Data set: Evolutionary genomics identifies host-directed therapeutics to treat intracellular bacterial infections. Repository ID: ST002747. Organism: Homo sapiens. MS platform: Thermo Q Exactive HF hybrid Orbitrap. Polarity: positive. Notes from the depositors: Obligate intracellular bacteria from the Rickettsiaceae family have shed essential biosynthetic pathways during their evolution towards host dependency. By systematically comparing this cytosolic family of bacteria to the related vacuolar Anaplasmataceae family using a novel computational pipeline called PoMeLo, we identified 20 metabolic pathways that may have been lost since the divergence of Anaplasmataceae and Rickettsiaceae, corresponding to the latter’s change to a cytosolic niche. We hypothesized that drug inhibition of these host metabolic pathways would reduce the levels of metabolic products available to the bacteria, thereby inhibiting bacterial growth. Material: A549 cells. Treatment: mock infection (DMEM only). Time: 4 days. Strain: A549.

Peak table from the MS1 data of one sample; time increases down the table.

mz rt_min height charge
924.7423 8.19 3.1e6 -
866.7178 8.19 1.7e6 1
708.5130 8.19 7.9e5 -
923.7297 8.25 7.5e5 -
856.7243 8.25 3.8e6 1
878.7063 8.25 2.8e6 -
605.5488 8.26 6.0e6 1
1188.1082 8.26 2.8e6 1
583.5668 8.26 1.5e6 1
1214.1239 8.27 1.2e6 1
879.7096 8.28 1.7e6 1
854.6639 8.28 1.0e6 1
631.5644 8.29 1.9e6 1
673.5753 8.31 1.7e6 1
668.6193 8.32 1.1e6 1
856.6790 8.34 3.2e6 1
878.6603 8.34 8.5e5 1
694.6351 8.35 4.1e6 1
699.5908 8.35 3.5e6 1
725.6057 8.36 1.3e6 1
657.5802 8.37 8.1e5 1
777.7813 8.38 2.4e6 1
734.7139 8.38 1.0e6 1
662.6448 8.38 9.1e5 -
852.6458 8.39 1.6e6 1
830.6638 8.39 8.8e6 1
698.6427 8.39 6.2e6 1
763.7653 8.39 2.4e6 1
863.7141 8.39 1.4e6 -
630.6176 8.39 9.2e5 1
608.6346 8.40 6.6e6 1
658.6500 8.40 4.1e6 1
720.6506 8.41 2.4e6 1
709.7534 8.41 1.3e6 1
856.7169 8.42 4.3e6 1
882.7319 8.42 4.1e6 1
840.7292 8.42 4.0e6 1
695.7394 8.42 1.7e6 1
1348.2809 8.42 1.4e6 1
862.7110 8.42 2.4e6 -
709.6998 8.42 2.0e6 -
880.6780 8.42 1.4e6 1
761.7863 8.42 1.1e6 1
614.6238 8.43 8.0e5 -
747.7705 8.44 1.2e6 -
1322.2648 8.45 5.1e6 1
708.6982 8.45 4.3e6 -
660.6655 8.45 4.1e6 1
723.7333 8.45 2.3e6 1
695.7034 8.45 2.0e6 1
264.2685 8.45 1.5e6 1
680.6553 8.45 1.5e6 1
688.6008 8.45 1.5e6 1
1300.2832 8.45 1.2e6 1
860.7075 8.45 9.1e5 1
694.6824 8.46 1.2e6 -
912.7410 8.46 9.7e5 1
735.7706 8.47 5.1e6 1
721.7548 8.48 5.6e6 1
656.6319 8.48 2.5e6 1
858.7311 8.49 3.4e6 1
884.7466 8.49 2.2e6 1
886.7223 8.49 1.5e6 1
692.7035 8.49 1.4e6 1
1030.8061 8.50 9.9e5 1
832.7160 8.52 1.1e6 1
699.5962 8.53 2.3e6 1
786.7013 8.53 1.9e6 1
800.7170 8.53 1.8e6 1
721.5786 8.53 1.0e6 1
757.6496 8.53 7.4e5 1
814.6690 8.61 1.0e6 1
652.6618 8.66 1.5e6 1
709.7549 8.70 7.3e5 1
812.6558 8.71 2.2e6 1
622.6507 8.72 2.6e6 1
926.7583 8.74 3.2e6 1
896.7083 8.74 7.5e5 1
664.6611 8.75 7.5e6 1
874.7270 8.75 7.1e6 1
686.6431 8.75 3.2e6 1
646.6504 8.75 2.3e6 1
751.7656 8.75 1.2e6 1
1336.9298 8.75 1.2e6 1
694.6717 8.75 1.1e6 1
716.6537 8.75 7.4e5 1
765.7816 8.76 1.4e6 1
722.7144 8.76 1.1e6 1
648.6658 8.78 1.3e6 1
922.7242 8.79 1.3e6 1
1389.8818 8.80 7.9e5 1
1362.9457 8.81 4.6e6 1
1367.9002 8.81 1.7e6 1
967.8218 8.85 8.5e5 1
838.6929 8.87 9.0e5 1
1388.9614 8.88 3.8e6 1
696.6508 8.88 1.7e6 1
701.6064 8.89 1.2e6 1
1393.9158 8.90 1.5e6 1
722.6666 8.91 6.2e6 1
727.6217 8.93 3.4e6 1
748.6823 8.94 2.1e6 1
806.7604 8.94 8.0e5 1
753.6375 8.95 9.2e5 1
858.6947 8.96 2.2e6 1
884.7474 8.96 2.0e6 1
788.6764 8.96 7.5e5 1
1414.9761 8.97 2.3e6 1
864.7088 8.97 1.3e6 1
1419.9303 8.97 8.0e5 -
662.6815 8.97 2.0e6 1
723.7708 9.00 5.9e6 1
737.7865 9.00 5.1e6 1
658.6481 9.01 2.1e6 1
694.7192 9.02 1.5e6 -
660.6661 9.03 1.8e6 1
1376.9610 9.03 8.0e5 1
779.7971 9.03 1.2e6 1
886.7613 9.03 1.1e6 -
678.6766 9.04 6.6e6 1
700.6585 9.04 2.9e6 1
765.7805 9.04 1.0e6 1
860.7455 9.08 7.6e5 1
882.7339 9.11 3.3e6 1
769.6322 9.14 1.5e6 1
738.6612 9.17 2.1e6 1
1402.9747 9.17 8.5e5 1
1369.9147 9.18 2.4e6 1
1338.9455 9.18 9.7e5 1
848.7704 9.19 2.3e6 1
1347.9343 9.19 1.9e6 1
820.7364 9.20 1.2e6 1
1417.9089 9.20 1.1e6 1
984.8001 9.20 7.5e5 1
966.7551 9.21 4.8e6 1
814.6920 9.21 1.3e6 1
1428.9901 9.21 9.0e5 1
1373.9492 9.21 8.3e6 1
1440.9907 9.21 5.5e6 1
834.7552 9.21 2.3e6 1
890.7240 9.21 1.8e6 1
793.7072 9.21 1.4e6 -
760.5853 9.21 1.1e6 1
1475.0697 9.21 9.7e5 -
736.6818 9.21 9.2e5 -
890.7809 9.21 8.2e5 -
994.7826 9.21 7.3e5 1
347.7367 9.21 7.3e5 2
575.5038 9.22 2.4e6 -
547.4725 9.22 2.4e6 1
1404.9882 9.22 7.7e5 1
875.7902 9.24 1.8e6 -
795.6480 9.24 1.1e6 -
576.5074 9.24 9.8e5 -
860.7713 9.25 3.3e6 1
992.7685 9.25 9.0e5 1
902.7580 9.26 6.1e6 1
916.7400 9.26 2.1e6 1
954.7893 9.26 1.7e6 1
831.7198 9.26 1.6e6 1
846.7542 9.26 1.3e6 1
866.7801 9.26 1.0e6 1
893.7988 9.26 9.4e5 1
918.8101 9.26 8.8e5 1
732.5542 9.26 8.3e5 1
819.7254 9.27 1.8e6 -
650.6812 9.28 2.1e6 1
1421.0055 9.28 1.9e6 -
892.7959 9.28 1.3e6 -
573.4883 9.29 9.6e5 1
1399.9647 9.29 4.8e6 1
1421.9434 9.30 6.2e6 1
928.7735 9.30 4.9e6 1
969.8358 9.30 4.3e6 1
874.7868 9.30 3.2e6 -
1467.0065 9.30 3.1e6 1
910.7877 9.32 8.0e5 1
886.7874 9.32 1.7e6 -
840.7079 9.33 6.2e6 1
995.8518 9.33 1.0e6 -
942.7556 9.34 1.6e6 1
924.8010 9.34 1.0e6 1
896.7129 9.36 2.2e6 1
887.7907 9.36 1.2e6 -
1447.9594 9.38 2.8e6 1
1379.9795 9.38 2.0e6 -
1425.9794 9.38 2.0e6 1
778.6924 9.39 1.7e6 -
922.7844 9.39 1.2e6 -
936.8023 9.39 2.2e6 1
950.8174 9.40 2.7e6 1
1378.9759 9.40 2.4e6 -
871.6789 9.40 2.0e6 1
907.7542 9.40 1.1e6 -
1380.9833 9.40 1.0e6 1
900.8029 9.41 2.0e6 -
1387.9650 9.41 1.1e6 1
779.6957 9.41 9.3e5 -
1493.0229 9.41 9.2e5 -
923.7901 9.41 7.8e5 -
